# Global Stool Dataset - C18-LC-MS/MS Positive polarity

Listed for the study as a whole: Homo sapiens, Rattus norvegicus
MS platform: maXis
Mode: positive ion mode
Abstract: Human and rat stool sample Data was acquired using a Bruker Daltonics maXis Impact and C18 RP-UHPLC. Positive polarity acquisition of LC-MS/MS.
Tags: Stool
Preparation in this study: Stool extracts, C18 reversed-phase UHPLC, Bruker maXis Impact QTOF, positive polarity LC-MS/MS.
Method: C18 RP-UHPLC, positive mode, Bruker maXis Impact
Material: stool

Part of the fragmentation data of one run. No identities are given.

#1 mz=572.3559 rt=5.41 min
m/e:
572.3560,564.2356,443.1287,432.1811,413.7766,412.1735,377.1649,305.1170,230.1142,229.1533,211.1449,203.1010,195.1131,184.0740,183.1134,180.0994,174.1001,119.0498
I(rel):
1000,99,95,102,95,101,115,112,141,103,121,159,118,110,201,121,106,120

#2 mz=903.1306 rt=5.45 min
m/e:
814.3815,672.3343,671.8318,633.3265,577.2864,576.7892,382.2090,325.1864,247.1438,213.0987,212.1017,211.1443,200.1379,184.1081,167.0827,156.0770,120.0806,110.0698
I(rel):
219,669,623,255,249,354,208,359,233,660,1000,342,212,208,287,432,222,204

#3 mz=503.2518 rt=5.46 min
m/e:
503.2529,430.2170,429.2140,285.1790,271.1460,259.1573,258.1553,246.1498,240.0992,208.1210,202.0898,187.1364,186.1262,184.1085,163.1074,159.0922,137.0224,136.0725
I(rel):
1000,107,233,73,71,75,74,71,69,76,81,127,90,75,72,102,78,94

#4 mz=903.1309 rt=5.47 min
m/e:
814.3831,672.8298,672.3354,671.8272,576.7883,382.2083,362.1708,325.1861,312.1648,247.1427,219.1498,216.0975,213.0978,212.1024,211.1425,183.1489,156.0755,120.0792
I(rel):
231,264,384,495,386,234,283,427,376,269,215,300,540,1000,320,343,436,289

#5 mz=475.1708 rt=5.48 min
m/e:
473.2057,455.1895,447.1718,399.1303,301.1427,300.1420,299.1384,284.1119,283.1777,271.1421,243.0996,242.0839,229.1497,215.0775,209.0987,186.0566,177.0568,173.0941
I(rel):
49,36,35,36,80,234,1000,33,42,160,52,33,35,42,43,35,46,38

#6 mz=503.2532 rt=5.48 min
m/e:
503.2530,442.3343,430.2208,429.2165,375.2053,366.1706,327.1635,299.1335,271.0991,187.1372,184.1160,170.0639,159.0891,156.0759,137.0225,130.0657,129.0967,120.0796
I(rel):
1000,125,140,167,163,113,124,119,153,146,149,103,209,101,133,283,102,152

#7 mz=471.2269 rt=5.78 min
m/e:
471.2274,426.2245,425.2180,299.1395,267.1155,265.1194,247.1190,238.0853,232.1328,218.1173,205.1066,190.1204,188.1401,187.0983,173.0945,161.1273,143.0825,137.0584
I(rel):
1000,70,127,83,72,76,65,243,90,289,345,89,124,221,65,67,70,143

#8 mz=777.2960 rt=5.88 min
m/e:
720.3531,617.2522,476.1710,475.1723,440.1793,412.3001,410.6890,374.1345,369.6611,355.2297,303.1339,301.1550,301.1204,300.1458,299.1392,289.0850,275.1109,218.1405
I(rel):
135,85,214,397,88,93,111,85,91,104,140,99,116,256,1000,89,84,86

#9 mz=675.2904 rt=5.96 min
m/e:
675.2889,501.2639,500.2615,499.2583,471.2242,246.1478,238.0865,233.1398
I(rel):
404,82,363,1000,26,30,30,22

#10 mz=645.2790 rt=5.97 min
m/e:
645.2784,472.2558,471.2582,470.2490,469.2466,430.2953,413.2863,412.2827,395.2106,338.2548,337.2493,319.2378,299.1375,233.1419,227.1774,227.1393,208.0730,158.0801
I(rel):
797,35,80,358,1000,57,111,205,55,54,101,79,42,63,49,41,43,33

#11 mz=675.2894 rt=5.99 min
m/e:
675.2911,673.3013,629.2482,501.2656,500.2617,499.2563,471.2241,450.2576,425.2231,355.2578,299.1382,295.1422,246.1475,238.0850,233.1411,204.0825,180.1042,147.0421
I(rel):
397,28,27,41,294,1000,45,24,29,23,26,30,53,40,29,36,23,28

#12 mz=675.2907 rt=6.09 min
m/e:
675.2903,501.2641,500.2607,499.2585,426.2233,425.2217,279.1458,233.1403,192.0794
I(rel):
468,55,315,1000,21,80,26,51,21

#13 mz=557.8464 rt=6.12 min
m/e:
412.2567,395.2335,394.2400,367.2320,366.2505,360.1929,310.2123,299.1702,282.1620,242.1499,232.1721,231.1701,225.1210,214.1547,197.1281,185.1640,169.1332,136.0750
I(rel):
380,369,430,549,279,321,410,576,288,352,277,335,342,751,1000,381,553,650

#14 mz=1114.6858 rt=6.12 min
m/e:
1114.6854,984.5941,983.5932,884.5189,771.4385,703.4501,575.3176,558.2895,547.3195,540.3753,412.2575,410.2931,409.2787,395.2289,367.2314,310.2133,214.1541,138.0571
I(rel):
647,253,281,321,306,336,534,416,260,1000,259,236,709,402,275,679,250,277

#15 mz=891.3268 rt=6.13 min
m/e:
891.3271,760.3762,760.2915,759.2897,716.3024,715.2943,585.2548,584.2589,583.2537,542.1086,541.1088,539.1107,415.2616,299.1365,297.1218,229.1535,173.1310,155.0815
I(rel):
77,38,120,163,33,104,111,260,1000,40,30,34,30,52,70,30,32,34

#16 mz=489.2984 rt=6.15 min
m/e:
489.2981,368.2758,313.1476,310.2052,309.2050,299.1414,207.1737,207.1472,205.1538,201.1652,189.1628,178.0569,145.0992,144.1010,131.0881,130.0851,121.1023,119.0883
I(rel):
1000,120,116,207,303,114,153,137,136,173,200,127,122,155,173,149,119,183

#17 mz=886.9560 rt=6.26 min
m/e:
669.3963,601.2590,583.2594,556.3029,492.2034,474.1986,428.2502,341.2193,329.1807,316.1286,306.1293,299.0998,286.1378,270.1078,228.1346,200.1392,159.0896,120.0671
I(rel):
288,273,305,227,527,269,291,402,344,501,271,233,252,415,274,1000,793,223

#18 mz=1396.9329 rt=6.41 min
m/e:
933.6277,932.6293,931.6237,475.1706,468.3199,467.3189,466.3157,450.3094,449.3073,448.3046,432.2995,431.2976,430.2945,413.2866,412.2836,337.2519
I(rel):
24,103,166,30,49,275,1000,20,120,436,33,203,749,141,539,66

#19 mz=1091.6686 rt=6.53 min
m/e:
608.3417,475.1707,467.3217,466.3175,449.3151,448.3048,433.3127,432.3119,431.2975,430.2955,415.3038,414.3009,413.2921,412.2849,337.2538,303.1268,299.1388,204.0870
I(rel):
97,146,157,392,124,330,138,503,179,786,269,914,430,1000,214,98,99,96

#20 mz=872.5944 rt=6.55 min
m/e:
467.3229,466.3199,449.3108,448.3092,431.3020,430.2985,414.2946,413.2913,412.2883,338.2592,337.2544,319.2439,227.1463
I(rel):
60,208,54,186,159,659,46,255,1000,64,241,50,31

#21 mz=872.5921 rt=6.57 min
m/e:
467.3199,466.3172,463.2672,449.3096,448.3059,432.3036,431.3004,430.2965,414.2938,413.2891,412.2861,338.2572,337.2534,320.2447,319.2433,158.0814
I(rel):
51,198,28,54,181,24,150,545,47,258,1000,64,220,31,71,25

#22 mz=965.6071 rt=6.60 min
m/e:
502.3131,488.2966,480.3327,475.1673,467.3144,466.3124,465.2805,464.2805,449.3028,448.3026,431.2969,430.2913,426.2938,413.2857,412.2809,338.2538,337.2506,299.1400
I(rel):
78,212,90,87,132,291,90,381,167,252,185,506,167,154,1000,119,267,157

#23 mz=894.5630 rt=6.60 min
m/e:
607.2116,490.2947,489.2985,488.2944,477.1674,476.1687,475.1684,449.3047,432.1819,431.2919,431.1759,430.2954,413.2811,413.1631,412.2809,301.1398,300.1398,299.1373
I(rel):
52,40,169,457,52,309,696,36,46,37,196,48,49,31,57,60,203,1000

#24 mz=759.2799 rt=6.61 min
m/e:
759.2769,741.2659,585.2559,584.2523,583.3373,583.2485,475.1686,354.2299,353.2256,352.2035,300.1394,299.1332,298.1227,297.1204,253.1409,222.1289,215.1360,129.1009
I(rel):
113,27,83,445,28,1000,43,24,103,24,53,61,63,387,29,25,33,43

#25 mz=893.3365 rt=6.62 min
m/e:
607.2098,585.2620,489.2977,488.2935,477.1711,476.1697,475.1663,432.1808,431.1760,301.1441,300.1390,299.1356,287.1344
I(rel):
45,35,50,69,24,267,673,31,103,31,185,1000,24

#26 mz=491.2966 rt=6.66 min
m/e:
489.2838,441.3253,440.3109,422.3005,337.2477,319.2399,299.1390,258.1302,227.1738,223.1491,213.1628,199.1475,189.1618,183.1116,159.1156,133.0969,121.0991,103.0499
I(rel):
219,249,1000,440,667,377,414,201,241,227,323,294,233,201,290,233,221,209

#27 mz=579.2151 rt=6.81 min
m/e:
579.2161,577.3283,538.2502,526.2968,524.2803,501.2664,500.2628,499.2579,471.2217,449.1668,425.2226,321.2564,264.1256,237.1376,192.0811,189.0910,187.1509,163.1497
I(rel):
131,118,128,99,166,104,456,1000,100,115,198,100,90,92,119,95,86,94

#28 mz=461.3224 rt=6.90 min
m/e:
461.3231,437.2693,337.2512,330.1489,322.8542,321.2637,300.1768,284.1250,239.1537,233.1090,195.1437,185.1313,163.1134,159.0900,151.0730,148.1192,135.0872,84.1150
I(rel):
1000,84,84,80,80,89,78,78,89,94,91,113,139,80,106,96,81,79

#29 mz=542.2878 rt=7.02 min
m/e:
484.2160,483.2137,381.1836,340.1757,339.1725,189.1219,164.1172,163.1148,162.1120,103.0378,102.0919
I(rel):
29,116,61,22,54,22,34,134,1000,40,34

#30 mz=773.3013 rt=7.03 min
m/e:
773.2974,755.2836,677.3434,599.2759,598.2740,597.2688,581.2523,473.1690,446.2631,421.0907,355.2664,311.1386,303.1320,299.1364,297.1244,296.9071,257.1650,249.1730
I(rel):
121,77,42,136,239,1000,38,40,38,36,42,247,45,48,209,36,41,37
